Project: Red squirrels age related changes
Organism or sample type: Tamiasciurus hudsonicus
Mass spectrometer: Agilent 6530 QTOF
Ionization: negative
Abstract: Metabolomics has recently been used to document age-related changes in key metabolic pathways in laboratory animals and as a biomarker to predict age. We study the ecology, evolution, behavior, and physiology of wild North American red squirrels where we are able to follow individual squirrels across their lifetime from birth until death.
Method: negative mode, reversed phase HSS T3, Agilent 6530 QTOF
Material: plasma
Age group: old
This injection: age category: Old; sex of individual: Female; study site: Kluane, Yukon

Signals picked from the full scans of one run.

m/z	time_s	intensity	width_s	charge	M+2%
227.128	943	4.1e3	5	1	-
134.888	943	1.2e3	3	-	-
547.219	944	1.9e3	5	1	-
329.161	944	1.6e3	7	-	-
207.931	944	1.4e3	36	-	-
357.156	945	1.9e3	6	1	-
453.213	945	7.8e3	5	1	-
514.285	946	2.8e3	8	1	15
441.177	946	1.6e3	6	-	-
146.937	946	1.3e3	16	-	-
110.977	948	1.3e3	25	-	-
291.067	950	4.0e3	8	1	-
317.160	951	2.4e3	5	-	-
190.928	951	2.2e3	301	-	-
317.162	951	2.2e3	6	-	-
533.241	951	1.5e3	5	1	-
427.197	951	1.3e3	6	-	-
429.199	952	1.3e3	30	-	-
269.139	953	1.2e3	9	-	-
321.132	955	1.6e3	5	1	-
289.122	955	1.5e3	14	-	-
242.949	955	1.5e3	7	-	-
513.271	955	1.2e3	8	-	-
512.266	956	2.1e3	8	-	-
207.053	956	1.2e3	7	-	-
209.155	956	2.1e3	5	-	-
509.239	957	1.3e3	12	1	-
469.242	960	1.7e3	3	-	-
310.164	960	1.2e3	5	-	-
308.065	960	3.3e3	26	-	-
530.280	961	6.0e3	8	1	-
331.156	962	3.6e3	5	1	-
467.226	962	1.7e3	6	-	-
321.095	962	1.5e3	5	-	-
243.076	963	3.6e3	5	-	-
245.074	963	1.4e3	6	1	-
253.107	963	7.5e3	5	1	-
221.096	963	1.3e3	4	-	-
315.077	964	1.2e3	6	-	-
469.209	965	7.7e3	4	1	7
491.193	965	1.2e3	3	-	-
982.990	966	2.0e3	6	-	-
207.051	967	1.4e3	7	-	-
209.834	969	1.6e3	40	-	-
179.055	969	1.2e3	11	-	-
567.187	970	1.7e3	5	1	-
512.267	971	2.0e3	8	-	-
257.175	971	2.8e3	5	-	-
511.255	971	2.3e3	4	-	-
497.274	972	1.2e3	5	-	-
427.197	973	4.8e3	6	1	-
242.944	973	1.6e3	19	-	-
209.836	973	1.4e3	10	-	-
514.282	973	1.6e3	8	1	-
146.941	974	1.2e3	6	-	-
207.052	976	1.4e3	12	-	-
346.258	976	1.2e3	5	-	-
455.228	977	1.2e3	5	-	-
401.218	978	1.8e3	6	-	-
272.186	978	1.7e3	6	-	-
294.184	978	1.5e3	7	-	-
146.937	979	1.3e3	12	-	-
662.147	980	1.7e3	6	1	-
248.961	981	1.5e3	123	-	-
491.301	981	5.2e3	5	1	8
119.907	982	1.2e3	19	-	-
571.217	983	3.1e3	5	1	-
775.679	983	2.3e3	5	-	-
509.243	984	1.6e3	7	1	-
257.175	985	1.8e3	5	-	-
221.843	986	1.5e3	60	-	-
207.051	988	1.2e3	6	-	-
591.204	989	1.2e3	6	-	-
523.217	990	6.2e3	5	1	-
267.114	990	2.2e3	6	1	-
535.255	991	5.5e3	5	1	9
513.189	991	2.3e3	5	1	32
187.133	991	4.1e3	5	1	-
219.847	992	1.8e3	109	-	-
515.287	993	1.5e3	9	-	-
267.848	993	1.3e3	27	-	-
265.852	994	2.0e3	79	-	-
275.165	994	4.8e3	5	1	-
451.198	995	1.8e3	7	-	-
514.284	996	3.8e3	8	-	-
207.054	996	1.5e3	10	-	-
242.944	997	1.5e3	10	-	-
431.174	998	1.3e3	5	-	-
146.940	998	1.2e3	6	-	-
239.129	998	2.9e3	5	-	-
207.931	1000	1.4e3	43	-	-
110.977	1000	1.2e3	49	-	-
646.324	1002	1.2e3	5	1	-
211.133	1003	1.9e3	6	-	-
229.144	1004	2.2e3	5	-	-
267.114	1004	1.3e3	5	-	-
271.835	1008	1.4e3	91	-	-
110.977	1008	1.2e3	24	-	-
242.947	1008	1.8e3	44	-	-
637.359	1009	2.6e3	5	1	-
265.855	1010	1.5e3	5	-	-
257.175	1013	1.2e3	4	-	-
221.845	1013	1.3e3	6	-	-
146.939	1014	1.4e3	35	-	-
207.052	1014	1.2e3	12	-	-
455.229	1015	7.6e3	5	1	-
269.839	1016	1.7e3	95	-	-
397.220	1017	1.5e3	4	1	-
365.209	1017	1.7e3	6	1	37
411.166	1020	4.1e3	6	1	-
401.136	1020	1.7e3	5	1	-
379.154	1020	1.6e3	5	-	-
125.873	1023	1.4e3	50	-	-
335.222	1024	2.7e3	5	1	-
327.217	1024	1.4e3	7	-	-
221.843	1024	1.6e3	70	-	-
207.933	1025	1.3e3	6	-	-
407.279	1025	1.9e3	5	-	-
431.225	1025	1.4e3	5	-	-
174.956	1027	7.5e3	589	1	-
239.128	1027	3.5e3	6	-	-
413.217	1027	2.1e3	6	1	-
185.118	1028	5.8e3	9	1	-
201.149	1028	1.4e3	6	-	-
242.947	1029	1.7e3	8	-	-
493.244	1029	2.6e3	5	1	18
209.833	1030	1.7e3	50	-	-
507.225	1030	1.6e3	4	1	-
207.836	1031	4.6e3	287	-	-
330.238	1032	2.4e3	10	-	-
295.110	1033	1.9e3	4	-	-
215.164	1034	3.0e3	6	-	-
514.282	1034	2.3e3	8	-	-
463.201	1034	2.2e3	5	1	20
402.249	1034	1.5e3	20	-	-
271.835	1036	1.5e3	55	-	-
319.175	1038	3.0e3	3	1	-
512.268	1038	1.7e3	9	-	-
513.274	1039	1.2e3	8	-	-
205.839	1039	4.9e3	289	-	-
259.816	1040	1.2e3	118	-	-
594.304	1041	2.2e3	5	1	-
347.187	1041	2.0e3	8	1	-
134.865	1041	1.9e3	107	-	-
415.232	1041	1.4e3	8	-	-
213.149	1041	1.3e3	5	-	-
514.261	1041	1.9e3	4	1	-
255.081	1042	1.7e3	6	-	-
209.834	1043	1.6e3	45	-	-
329.233	1044	5.9e3	9	-	-
957.970	1045	1.5e3	266	-	-
187.874	1045	1.3e3	104	-	-
146.939	1046	1.2e3	7	-	-
359.172	1047	2.1e3	13	-	-
644.308	1048	1.6e3	5	1	-
207.929	1048	1.4e3	13	-	-
453.214	1049	1.9e3	5	1	-
255.121	1050	4.3e3	5	1	-
245.092	1050	1.6e3	6	-	-
594.305	1051	2.3e3	8	1	-
134.891	1052	1.8e3	92	-	-
287.222	1053	4.8e3	4	1	-
289.119	1053	1.4e3	19	-	-
333.207	1054	2.2e3	5	1	-
361.163	1055	1.3e3	4	1	-
388.270	1056	6.0e3	5	1	-
207.052	1057	1.8e3	32	-	-
515.284	1057	1.4e3	5	-	-
469.226	1059	2.0e3	16	-	-
164.927	1061	2.0e3	453	-	-
541.337	1061	1.7e3	5	-	-
417.224	1061	1.8e3	5	1	-
594.304	1062	1.8e3	5	-	-
180.973	1063	2.7e3	271	-	-
217.865	1065	1.6e3	115	-	-
449.185	1065	1.3e3	5	-	-
495.263	1065	1.2e3	8	1	-
309.171	1066	3.4e3	6	1	-
453.214	1066	1.3e3	5	-	-
134.865	1067	1.7e3	28	-	-
249.150	1068	6.9e3	5	1	-
563.250	1068	2.8e3	5	1	-
134.892	1069	1.8e3	28	-	-
351.217	1069	1.6e3	6	-	-
293.176	1070	5.8e3	5	1	-
102.956	1070	2.2e3	193	-	-
271.835	1071	1.7e3	68	-	-
491.299	1072	1.7e3	3	1	-
207.931	1072	1.3e3	7	-	-
333.207	1072	1.3e3	5	-	-
514.284	1073	2.5e3	9	1	-
242.948	1073	1.5e3	14	-	-
279.867	1074	1.3e3	101	-	-
255.160	1075	1.4e3	5	-	-
207.052	1075	1.3e3	10	-	-
329.234	1076	1.2e3	9	-	-
584.277	1076	2.0e3	5	1	57
267.848	1076	1.5e3	96	-	-
265.855	1076	1.5e3	5	-	-
627.209	1077	1.3e3	5	-	-
